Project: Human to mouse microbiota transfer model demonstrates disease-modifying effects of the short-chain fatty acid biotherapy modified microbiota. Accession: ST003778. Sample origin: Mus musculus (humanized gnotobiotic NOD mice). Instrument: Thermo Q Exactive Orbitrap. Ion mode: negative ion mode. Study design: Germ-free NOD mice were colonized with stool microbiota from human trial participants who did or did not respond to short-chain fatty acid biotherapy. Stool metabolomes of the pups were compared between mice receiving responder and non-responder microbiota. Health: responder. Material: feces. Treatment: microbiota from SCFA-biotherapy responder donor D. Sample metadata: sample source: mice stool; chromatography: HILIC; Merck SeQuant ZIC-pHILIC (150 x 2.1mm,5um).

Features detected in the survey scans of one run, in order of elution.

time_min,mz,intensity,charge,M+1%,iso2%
8.95,185.0456,1.1e6,-,-,-
8.95,858.1814,8.2e5,1,34,-
8.95,305.1599,3.9e5,-,-,-
8.95,443.5923,3.7e5,-,-,-
8.95,165.0304,3.4e5,-,-,-
8.96,289.0927,2.5e6,1,16,-
8.96,233.0667,2.0e6,-,-,-
8.96,378.1668,1.2e6,-,-,-
8.96,255.0989,8.4e5,-,-,-
8.96,282.1096,7.9e5,-,-,-
8.96,188.5799,6.1e5,-,-,-
8.96,324.1083,3.5e5,-,-,-
8.96,194.5816,3.3e5,-,-,-
8.96,167.0383,2.6e5,-,-,-
8.96,105.0556,2.6e5,-,-,-
8.98,155.0350,5.4e5,-,-,-
8.98,377.1026,3.1e5,-,-,-
8.98,298.1053,2.7e5,-,-,-
8.98,187.5737,2.6e5,-,-,-
8.98,230.1030,2.6e5,-,-,-
8.99,379.1693,5.9e5,-,-,-
8.99,290.1143,3.2e5,-,-,-
8.99,236.0791,3.1e5,-,-,-
8.99,401.1664,3.0e5,-,-,-
9.01,144.0302,8.2e5,-,-,-
9.01,145.0659,7.4e5,-,-,-
9.01,455.7305,6.6e5,2,50,-
9.01,382.1616,5.3e5,-,-,-
9.02,391.1709,3.1e5,-,-,-
9.02,275.1447,3.1e5,-,-,-
9.04,232.1190,5.5e5,-,-,-
9.04,557.1415,4.3e5,-,-,-
9.04,563.1400,4.1e5,-,-,-
9.05,129.0193,1.3e6,-,-,-
9.05,318.0663,5.9e5,-,-,-
9.05,304.1307,4.6e5,-,-,-
9.05,229.0984,4.2e5,-,-,-
9.05,325.1407,3.0e5,-,-,-
9.07,267.1100,1.1e6,-,-,-
9.07,209.0820,9.5e5,-,-,-
9.07,272.1139,4.4e5,-,-,-
9.07,333.1251,3.3e5,-,-,-
9.07,339.1312,3.1e5,-,-,-
9.08,301.1535,1.0e6,-,-,-
9.08,362.0644,3.3e5,-,-,-
9.10,174.0409,6.3e5,-,-,-
9.10,209.0567,6.1e5,-,-,-
9.10,322.0933,4.0e5,-,-,-
9.10,314.1239,2.9e5,-,-,-
9.10,179.0576,2.9e5,-,-,-
9.11,262.0831,1.1e6,-,-,-
9.11,603.2528,7.3e5,-,-,-
9.11,660.3213,5.5e5,-,-,-
9.11,219.7405,5.3e5,-,-,-
9.11,329.6573,4.3e5,-,-,-
9.11,437.1558,3.6e5,-,-,-
9.11,143.0713,2.8e5,-,-,-
9.13,349.1621,6.2e5,-,-,-
9.13,209.0912,4.2e5,-,-,-
9.13,408.1418,3.0e5,-,-,-
9.14,184.0439,4.3e5,-,-,-
9.14,294.1465,3.8e5,-,-,-
9.14,395.2043,2.8e5,-,-,-
9.14,450.2012,2.8e5,-,-,-
9.14,266.1030,2.6e5,-,-,-
9.16,261.1093,1.5e6,-,-,-
9.16,235.0746,1.3e6,-,-,-
9.16,130.0509,1.1e6,-,-,-
9.16,207.0877,9.6e5,-,-,-
9.16,156.0303,6.8e5,-,-,-
9.16,234.0627,6.4e5,-,-,-
9.16,211.0282,6.2e5,-,-,-
9.16,347.1456,5.4e5,-,-,-
9.16,637.1407,5.4e5,-,-,-
9.16,389.2227,4.4e5,-,-,-
9.16,324.1685,4.2e5,-,-,-
9.16,395.1570,3.8e5,-,-,-
9.17,276.1018,9.6e5,-,-,-
9.17,263.0344,7.6e5,-,-,-
9.17,431.0971,6.7e5,1,33,-
9.17,115.0457,5.5e5,-,-,-
9.17,365.1469,3.7e5,-,-,-
9.17,373.1327,2.9e5,-,-,-
9.19,329.0670,7.9e5,-,-,-
9.19,169.0507,7.5e5,-,-,-
9.19,205.0353,4.2e5,-,-,-
9.19,388.1716,4.1e5,-,-,-
9.19,207.0508,3.7e5,-,-,-
9.19,414.0853,3.4e5,-,-,-
9.19,352.1873,3.0e5,-,-,-
9.19,148.0768,3.0e5,-,-,-
9.19,99.0087,2.7e5,-,-,-
9.19,439.1393,2.6e5,-,-,-
9.20,269.0667,2.1e6,1,13,-
9.20,304.1515,1.3e6,-,-,-
9.20,292.0246,9.7e5,2,28,-
9.20,191.0560,8.9e5,-,-,-
9.20,254.9816,8.0e5,-,-,-
9.20,585.0554,7.5e5,-,-,-
9.20,144.0666,6.6e5,-,-,-
9.20,178.0179,5.9e5,-,-,-
9.20,405.1993,5.3e5,-,-,-
9.20,374.1568,5.1e5,-,-,-
9.20,153.0562,2.6e5,-,-,-
9.22,248.1140,1.6e6,1,15,-
9.22,117.0557,1.5e6,-,-,-
9.22,834.3782,4.4e5,-,-,-
9.22,284.0907,4.3e5,-,-,-
9.22,268.5608,3.8e5,-,-,-
9.22,213.1136,3.4e5,-,-,-
9.22,207.1061,3.3e5,-,-,-
9.22,169.0619,3.2e5,-,-,-
9.22,463.0882,2.7e5,-,-,-
9.22,345.1305,2.7e5,-,-,-
9.22,604.2565,2.6e5,-,-,-
9.23,537.1246,1.7e6,1,28,-
9.23,236.1040,5.4e5,-,-,-
9.23,311.1098,4.5e5,-,-,-
9.23,387.1404,2.8e5,-,-,-
9.25,307.0494,9.7e5,-,-,-
9.25,174.0559,9.6e5,-,-,-
9.25,415.2193,5.1e5,-,-,-
9.25,167.0020,4.8e5,-,-,-
9.25,291.0546,4.8e5,-,-,-
9.25,141.0557,3.5e5,-,-,-
9.25,415.1418,2.9e5,-,-,-
9.25,272.0898,2.7e5,-,-,-
9.27,344.1827,1.6e6,-,-,-
9.27,184.0616,1.0e6,-,-,-
9.27,833.8772,5.3e5,-,-,-
9.27,377.1560,4.4e5,-,-,-
9.27,198.0409,2.8e5,-,-,-
9.27,372.2221,2.7e5,-,-,-
9.27,191.0020,2.6e5,-,-,-
9.27,260.1140,2.6e5,-,-,-
9.28,134.0472,2.5e6,-,-,-
9.28,268.0592,1.6e6,-,-,-
9.28,174.0772,9.8e5,-,-,-
9.28,281.1141,7.9e5,-,-,-
9.28,404.1954,7.5e5,2,37,-
9.28,347.1249,3.7e5,-,-,-
9.30,331.1634,1.5e6,1,18,-
9.30,112.0403,1.3e6,-,-,-
9.30,171.5878,6.8e5,-,-,-
9.30,530.1290,5.9e5,-,-,-
9.30,210.0409,5.8e5,-,-,-
9.30,179.0461,3.2e5,-,-,-
9.31,298.5712,1.4e6,-,-,-
9.31,335.0608,1.2e6,-,-,-
9.31,138.0560,4.3e5,-,-,-
9.33,165.0668,1.5e6,-,-,-
9.33,268.0943,1.4e6,-,-,-
9.33,369.0495,6.1e5,-,-,-
9.33,208.0617,5.8e5,-,-,-
9.33,222.9741,4.4e5,-,-,-
9.33,185.1058,4.1e5,-,-,-
9.33,573.2883,3.4e5,-,-,-
9.33,337.1402,2.8e5,-,-,-
9.33,280.0942,2.7e5,-,-,-
9.33,211.0723,2.7e5,-,-,-
9.34,142.0509,1.0e6,-,-,-
9.34,238.0833,9.5e5,-,-,-
9.34,292.1404,6.5e5,-,-,-
9.34,327.1675,3.9e5,-,-,-
9.36,173.0931,1.6e6,1,12,-
9.36,273.0614,1.4e6,-,-,-
9.36,182.0459,1.4e6,-,-,-
9.36,399.0822,1.3e6,-,-,-
9.36,371.2185,1.2e6,-,-,-
9.36,216.0511,9.8e5,-,-,-
9.36,223.0641,7.3e5,-,-,-
9.36,466.2025,3.4e5,-,-,-
9.36,375.1302,2.7e5,-,-,-
9.37,173.0455,1.4e6,-,-,-
9.37,227.0232,2.7e5,-,-,-
9.39,163.0612,1.9e6,1,14,-
9.39,453.1013,7.1e5,1,32,-
9.39,395.0763,5.2e5,-,-,-
9.39,599.1511,5.2e5,-,-,-
9.39,282.0613,3.0e5,-,-,-
9.40,253.1307,1.2e6,1,18,-
9.40,428.1788,1.0e6,-,-,-
9.40,195.0769,4.1e5,-,-,-
9.40,217.0177,2.9e5,-,-,-
9.42,121.0582,1.1e6,-,-,-
9.42,276.0738,8.0e5,-,-,-
9.42,799.1724,4.7e5,-,-,-
9.42,249.0985,2.7e5,-,-,-
9.43,121.0294,1.1e6,-,-,-
9.43,371.0766,7.0e5,-,-,-
9.43,167.0349,6.8e5,-,-,-
9.43,116.0716,5.6e5,-,-,-
9.43,559.2733,3.2e5,-,-,-
9.45,213.0516,2.2e6,1,10,-
9.45,403.1720,1.5e6,-,-,-
9.45,204.0512,1.3e6,-,-,-
9.45,217.0830,1.1e6,-,-,-
9.45,332.0770,5.5e5,-,-,-
9.45,359.0994,4.1e5,-,-,-
9.45,150.0560,4.0e5,-,-,-
